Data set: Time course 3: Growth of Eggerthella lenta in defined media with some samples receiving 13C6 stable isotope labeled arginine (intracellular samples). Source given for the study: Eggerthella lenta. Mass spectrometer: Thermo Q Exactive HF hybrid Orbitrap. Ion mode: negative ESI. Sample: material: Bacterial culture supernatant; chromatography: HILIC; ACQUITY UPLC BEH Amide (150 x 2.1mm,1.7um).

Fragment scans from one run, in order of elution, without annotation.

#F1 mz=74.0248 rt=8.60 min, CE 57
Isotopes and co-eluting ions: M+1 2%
++++, above 50% of base peak	74.0248
+, below 5%	72.0091

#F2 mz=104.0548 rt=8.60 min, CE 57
++++, above 50% of base peak	72.0091, 74.0248

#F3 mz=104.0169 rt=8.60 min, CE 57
++++, above 50% of base peak	72.0092, 74.0248

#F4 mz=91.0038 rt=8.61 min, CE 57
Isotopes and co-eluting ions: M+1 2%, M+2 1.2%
++++, above 50% of base peak	57.9619

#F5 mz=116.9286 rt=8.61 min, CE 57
++++, above 50% of base peak	99.9259, 116.9286
++, 5-20%	73.0295
+, below 5%	99.0090, 100.9257

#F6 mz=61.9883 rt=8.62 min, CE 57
++++, above 50% of base peak	61.9883

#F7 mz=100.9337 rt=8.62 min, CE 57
++++, above 50% of base peak	100.9333
+++, 20-50%	62.9178

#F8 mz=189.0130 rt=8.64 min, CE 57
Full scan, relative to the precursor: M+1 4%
++++, above 50% of base peak	61.9883
++, 5-20%	100.9261, 104.0353
+, below 5%	72.0091, 99.9257, 101.9240, 116.9209, 189.0120

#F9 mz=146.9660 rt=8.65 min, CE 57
++++, above 50% of base peak	61.9883
+, below 5%	85.0296, 87.9251, 102.9492, 123.9462, 129.0195

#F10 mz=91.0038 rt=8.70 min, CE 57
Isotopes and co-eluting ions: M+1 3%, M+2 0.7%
++++, above 50% of base peak	50.1828, 55.3592, 60.5264, 78.3452, 83.0131, 86.1990

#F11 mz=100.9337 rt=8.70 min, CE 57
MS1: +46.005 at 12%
++++, above 50% of base peak	99.9259
++, 5-20%	100.9260
+, below 5%	99.9059, 99.9492, 100.9337

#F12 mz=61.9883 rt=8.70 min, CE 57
++++, above 50% of base peak	61.9883

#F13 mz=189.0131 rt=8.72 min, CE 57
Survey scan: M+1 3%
++++, above 50% of base peak	61.9883
+++, 20-50%	100.9260
++, 5-20%	99.9255, 104.0353, 115.9205, 116.9210, 117.9285, 144.8973, 160.8923
+, below 5%	74.0248, 100.9531, 101.9237, 105.0186, 117.9194, 189.0137

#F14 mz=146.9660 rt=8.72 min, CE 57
++++, above 50% of base peak	61.9883
++, 5-20%	102.9486, 123.9461
+, below 5%	53.9873, 73.0601, 87.9252, 90.9334

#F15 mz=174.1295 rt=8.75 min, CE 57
++++, above 50% of base peak	131.0827
+, below 5%	132.0865

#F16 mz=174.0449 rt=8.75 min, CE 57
++++, above 50% of base peak	131.0827
+, below 5%	132.0864

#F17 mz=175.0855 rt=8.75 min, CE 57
++++, above 50% of base peak	132.0865
+++, 20-50%	131.0827
+, below 5%	133.0874

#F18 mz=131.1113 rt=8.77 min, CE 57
++++, above 50% of base peak	83.0615
+++, 20-50%	77.9000, 111.0285, 113.0718

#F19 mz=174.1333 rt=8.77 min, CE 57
++++, above 50% of base peak	131.0827

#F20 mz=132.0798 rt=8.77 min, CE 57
++++, above 50% of base peak	115.9207
+++, 20-50%	99.9258
++, 5-20%	55.9383, 63.8843, 64.0798, 84.0652, 87.9572, 109.0145

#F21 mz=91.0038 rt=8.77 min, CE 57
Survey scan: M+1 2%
++++, above 50% of base peak	91.0300

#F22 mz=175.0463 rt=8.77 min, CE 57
++++, above 50% of base peak	132.0865
+++, 20-50%	131.0827
+, below 5%	133.0874

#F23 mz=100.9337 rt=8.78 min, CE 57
++++, above 50% of base peak	99.9259
+, below 5%	99.9473, 100.9259, 100.9335, 100.9458, 100.9606

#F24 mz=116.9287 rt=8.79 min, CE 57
++++, above 50% of base peak	99.9259, 116.9286
+++, 20-50%	73.0295
+, below 5%	99.0090, 100.9258

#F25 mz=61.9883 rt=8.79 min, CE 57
++++, above 50% of base peak	61.9883

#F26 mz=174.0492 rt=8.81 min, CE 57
++++, above 50% of base peak	131.0826

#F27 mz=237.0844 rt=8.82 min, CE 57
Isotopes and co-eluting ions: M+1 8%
++++, above 50% of base peak	61.9883
+, below 5%	74.6539, 192.8083

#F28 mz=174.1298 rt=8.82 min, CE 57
++++, above 50% of base peak	131.0827
+, below 5%	132.0869

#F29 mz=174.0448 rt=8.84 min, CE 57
++++, above 50% of base peak	131.0827

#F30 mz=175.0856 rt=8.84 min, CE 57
++++, above 50% of base peak	132.0865
+++, 20-50%	131.0827
+, below 5%	133.0872

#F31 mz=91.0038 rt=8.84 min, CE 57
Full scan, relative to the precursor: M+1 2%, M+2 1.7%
++++, above 50% of base peak	61.5621, 89.2212

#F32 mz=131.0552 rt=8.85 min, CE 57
++++, above 50% of base peak	83.0617, 84.0602

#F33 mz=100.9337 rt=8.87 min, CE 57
++++, above 50% of base peak	99.9259
++, 5-20%	100.9260
+, below 5%	100.9334, 100.9466

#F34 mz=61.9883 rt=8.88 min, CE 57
++++, above 50% of base peak	61.9883

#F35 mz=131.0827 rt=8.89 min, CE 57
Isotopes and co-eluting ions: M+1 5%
++++, above 50% of base peak	131.0827
+, below 5%	104.9050

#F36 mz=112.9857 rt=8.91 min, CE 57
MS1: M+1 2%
++++, above 50% of base peak	68.9958
++, 5-20%	112.9853

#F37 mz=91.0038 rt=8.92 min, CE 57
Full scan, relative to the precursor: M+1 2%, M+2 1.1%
++++, above 50% of base peak	83.7343

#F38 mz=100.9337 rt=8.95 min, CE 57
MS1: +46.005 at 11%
++++, above 50% of base peak	99.9259
+, below 5%	99.9470, 100.9261, 100.9333, 100.9461

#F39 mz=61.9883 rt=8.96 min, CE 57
++++, above 50% of base peak	61.9883

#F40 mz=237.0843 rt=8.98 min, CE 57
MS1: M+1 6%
++++, above 50% of base peak	61.9883
++, 5-20%	116.9284
+, below 5%	162.1416

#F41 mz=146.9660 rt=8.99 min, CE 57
++++, above 50% of base peak	61.9883
++, 5-20%	102.9486, 123.9463
+, below 5%	87.9257, 96.8957, 129.0195, 144.0447

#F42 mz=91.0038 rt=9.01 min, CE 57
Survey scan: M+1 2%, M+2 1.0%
++++, above 50% of base peak	51.3607, 53.6096, 74.1083

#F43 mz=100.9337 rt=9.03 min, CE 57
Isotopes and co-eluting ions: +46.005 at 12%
++++, above 50% of base peak	99.9259
++, 5-20%	100.9261
+, below 5%	99.9463, 100.9333, 100.9460

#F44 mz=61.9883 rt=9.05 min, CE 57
++++, above 50% of base peak	61.9883

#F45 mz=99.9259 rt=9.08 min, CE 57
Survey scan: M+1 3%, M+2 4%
++++, above 50% of base peak	99.9259
+, below 5%	53.5874

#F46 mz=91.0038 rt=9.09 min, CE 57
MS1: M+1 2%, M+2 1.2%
++++, above 50% of base peak	62.2865, 62.3434, 65.0047, 71.7053, 78.6137

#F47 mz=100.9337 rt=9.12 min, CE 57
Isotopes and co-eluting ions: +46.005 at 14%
++++, above 50% of base peak	99.9259
++, 5-20%	100.9260
+, below 5%	100.9334, 100.9462

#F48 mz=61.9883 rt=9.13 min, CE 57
++++, above 50% of base peak	61.9883

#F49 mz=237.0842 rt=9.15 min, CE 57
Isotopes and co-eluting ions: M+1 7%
++++, above 50% of base peak	61.9883
+++, 20-50%	116.9284
++, 5-20%	99.9256, 177.9026

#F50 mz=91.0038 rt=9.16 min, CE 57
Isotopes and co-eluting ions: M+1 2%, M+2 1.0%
++++, above 50% of base peak	50.0829, 58.4162, 58.9216, 64.3717, 66.3677

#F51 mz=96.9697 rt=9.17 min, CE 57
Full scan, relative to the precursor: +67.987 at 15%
++++, above 50% of base peak	78.9591
++, 5-20%	96.9697
